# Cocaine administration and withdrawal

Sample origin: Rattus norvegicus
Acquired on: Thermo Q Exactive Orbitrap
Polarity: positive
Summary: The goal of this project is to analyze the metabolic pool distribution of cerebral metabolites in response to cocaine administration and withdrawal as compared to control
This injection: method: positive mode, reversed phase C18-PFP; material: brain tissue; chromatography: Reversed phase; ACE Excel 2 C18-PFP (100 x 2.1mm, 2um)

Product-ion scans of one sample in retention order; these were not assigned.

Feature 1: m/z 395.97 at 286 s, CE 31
mz | norm. int.
153.06 | 1.00
264.76 | 0.49
350.14 | 0.39
378.25 | 0.26
365.20 | 0.23
377.17 | 0.23
212.09 | 0.18
379.26 | 0.18
363.28 | 0.15
154.14 | 0.13
349.01 | 0.11
273.19 | 0.11
367.09 | 0.10
368.20 | 0.10
351.21 | 0.10
265.82 | 0.09
364.18 | 0.08
339.09 | 0.08

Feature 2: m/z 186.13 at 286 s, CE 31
mz | norm. int.
167.07 | 1.00
110.09 | 0.75
169.05 | 0.68
168.23 | 0.47
157.08 | 0.18
149.18 | 0.16
139.14 | 0.16
153.12 | 0.15
123.21 | 0.13
140.13 | 0.13
143.10 | 0.12
126.09 | 0.12
154.06 | 0.11
141.07 | 0.11
111.05 | 0.11
170.09 | 0.10
151.15 | 0.09
158.11 | 0.07

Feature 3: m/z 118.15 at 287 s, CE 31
mz | norm. int.
72.10 | 1.00

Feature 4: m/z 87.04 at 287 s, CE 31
mz | norm. int.
69.11 | 1.00
55.19 | 0.05

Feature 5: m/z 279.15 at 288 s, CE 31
mz | norm. int.
201.04 | 1.00
202.06 | 0.12
279.10 | 0.09

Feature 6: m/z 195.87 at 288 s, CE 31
mz | norm. int.
163.97 | 1.00
163.29 | 0.31
151.08 | 0.11
177.09 | 0.10
178.14 | 0.10

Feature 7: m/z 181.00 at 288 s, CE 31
mz | norm. int.
134.17 | 1.00
133.17 | 0.63
149.01 | 0.22
135.11 | 0.21
163.09 | 0.10
162.03 | 0.05
132.30 | 0.05

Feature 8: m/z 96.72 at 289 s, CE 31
mz | norm. int.
69.18 | 1.00
79.14 | 0.95
55.12 | 0.78
67.22 | 0.11

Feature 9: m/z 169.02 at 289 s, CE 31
mz | norm. int.
151.11 | 1.00
136.98 | 0.90
150.13 | 0.86
141.19 | 0.25
123.22 | 0.12
136.14 | 0.07
107.15 | 0.05
109.19 | 0.04

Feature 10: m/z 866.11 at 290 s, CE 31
mz | norm. int.
847.52 | 1.00
842.44 | 0.83
848.65 | 0.76
683.67 | 0.70
825.83 | 0.67
797.04 | 0.62
737.45 | 0.55
682.61 | 0.46
749.39 | 0.44
821.61 | 0.43
820.61 | 0.41
376.16 | 0.40
609.99 | 0.36
733.64 | 0.35
822.53 | 0.34
831.97 | 0.34
466.74 | 0.31
804.49 | 0.30

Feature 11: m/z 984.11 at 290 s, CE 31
mz | norm. int.
964.63 | 1.00
966.86 | 0.97
856.89 | 0.79
963.42 | 0.55
947.23 | 0.42
967.57 | 0.40
887.56 | 0.38
916.76 | 0.38
969.61 | 0.37
949.52 | 0.33
877.51 | 0.32
939.99 | 0.31
912.24 | 0.27
657.17 | 0.23
798.51 | 0.22
936.47 | 0.22
815.73 | 0.21
739.42 | 0.20

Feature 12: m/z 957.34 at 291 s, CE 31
mz | norm. int.
938.14 | 1.00
932.85 | 0.89
935.79 | 0.78
893.19 | 0.59
946.82 | 0.46
913.34 | 0.33
939.54 | 0.29
931.87 | 0.28
928.46 | 0.26
872.73 | 0.26
864.27 | 0.25
933.89 | 0.25
752.29 | 0.24
912.43 | 0.24
909.01 | 0.24
921.90 | 0.23
938.85 | 0.22
844.32 | 0.19

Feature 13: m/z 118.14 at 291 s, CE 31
mz | norm. int.
72.13 | 1.00

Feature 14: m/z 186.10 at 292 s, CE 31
mz | norm. int.
167.07 | 1.00
110.16 | 0.59
168.96 | 0.48
168.08 | 0.34
149.11 | 0.16
139.04 | 0.16
157.12 | 0.16
153.09 | 0.15
123.21 | 0.12
140.08 | 0.11
126.15 | 0.08
154.10 | 0.08
170.05 | 0.08
141.08 | 0.08
151.15 | 0.07
143.08 | 0.07
111.13 | 0.06
158.12 | 0.06

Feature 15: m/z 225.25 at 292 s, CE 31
mz | norm. int.
100.11 | 1.00
143.20 | 0.07

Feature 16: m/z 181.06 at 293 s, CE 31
mz | norm. int.
134.12 | 1.00
133.14 | 0.60
135.10 | 0.25
148.94 | 0.10
163.13 | 0.09
132.34 | 0.05
162.02 | 0.04

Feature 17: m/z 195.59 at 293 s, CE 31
mz | norm. int.
163.04 | 1.00
151.13 | 0.75
164.00 | 0.53
177.09 | 0.51
178.13 | 0.48
149.13 | 0.19
154.17 | 0.19
167.17 | 0.15
135.27 | 0.13
168.21 | 0.11
150.17 | 0.10
89.17 | 0.10
153.20 | 0.09
152.07 | 0.09
137.11 | 0.08
120.95 | 0.08
139.21 | 0.07
114.20 | 0.06

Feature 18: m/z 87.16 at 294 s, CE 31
mz | norm. int.
69.17 | 1.00
55.19 | 0.08

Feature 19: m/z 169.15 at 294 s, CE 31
mz | norm. int.
151.11 | 1.00
137.00 | 0.87
150.10 | 0.42
141.15 | 0.21
123.17 | 0.09
109.16 | 0.07
95.17 | 0.06
57.11 | 0.04
136.18 | 0.04

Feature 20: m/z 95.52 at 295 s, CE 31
mz | norm. int.
67.14 | 1.00
68.15 | 0.13
81.21 | 0.09
77.28 | 0.08

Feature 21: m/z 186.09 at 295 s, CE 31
mz | norm. int.
167.11 | 1.00
110.18 | 0.72
168.26 | 0.65
169.03 | 0.64
153.07 | 0.29
123.05 | 0.21
157.14 | 0.17
139.16 | 0.14
140.09 | 0.13
149.20 | 0.13
169.98 | 0.12
111.20 | 0.12
126.10 | 0.12
154.07 | 0.10
151.11 | 0.08
125.13 | 0.08
143.15 | 0.07
109.49 | 0.07

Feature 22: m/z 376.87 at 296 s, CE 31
mz | norm. int.
345.07 | 1.00
362.54 | 0.53
343.96 | 0.35
359.24 | 0.12
361.49 | 0.12

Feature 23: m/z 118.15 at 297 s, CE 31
mz | norm. int.
72.10 | 1.00

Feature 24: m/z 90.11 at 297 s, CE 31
mz | norm. int.
72.11 | 1.00
62.04 | 0.50
61.14 | 0.12
58.29 | 0.05
73.15 | 0.05
60.28 | 0.05

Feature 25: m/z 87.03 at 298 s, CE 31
mz | norm. int.
69.16 | 1.00
55.19 | 0.15

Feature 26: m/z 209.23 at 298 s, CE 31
mz | norm. int.
194.14 | 1.00
209.17 | 0.68
195.13 | 0.13

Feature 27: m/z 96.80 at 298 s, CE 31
mz | norm. int.
69.17 | 1.00
79.18 | 0.94
55.13 | 0.77
67.11 | 0.12
97.20 | 0.06
70.18 | 0.05

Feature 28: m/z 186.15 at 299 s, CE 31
mz | norm. int.
167.10 | 1.00
169.06 | 0.64
110.16 | 0.62
168.25 | 0.45
153.05 | 0.38
143.05 | 0.16
157.22 | 0.15
139.18 | 0.15
111.11 | 0.14
123.22 | 0.14
149.18 | 0.13
154.14 | 0.12
126.18 | 0.11
140.23 | 0.10
159.13 | 0.10
170.06 | 0.10
141.05 | 0.09
158.11 | 0.08

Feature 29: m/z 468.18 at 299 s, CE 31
mz | norm. int.
449.16 | 1.00
450.26 | 0.76
435.08 | 0.76
436.28 | 0.52
393.13 | 0.44
451.29 | 0.39
458.57 | 0.35
423.23 | 0.33
438.78 | 0.32
383.24 | 0.29
437.32 | 0.28
407.58 | 0.25
337.20 | 0.25
323.33 | 0.18
425.13 | 0.17
411.06 | 0.17
392.27 | 0.17
421.13 | 0.16

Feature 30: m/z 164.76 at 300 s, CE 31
mz | norm. int.
132.98 | 1.00
131.97 | 0.39
133.96 | 0.12
118.04 | 0.05
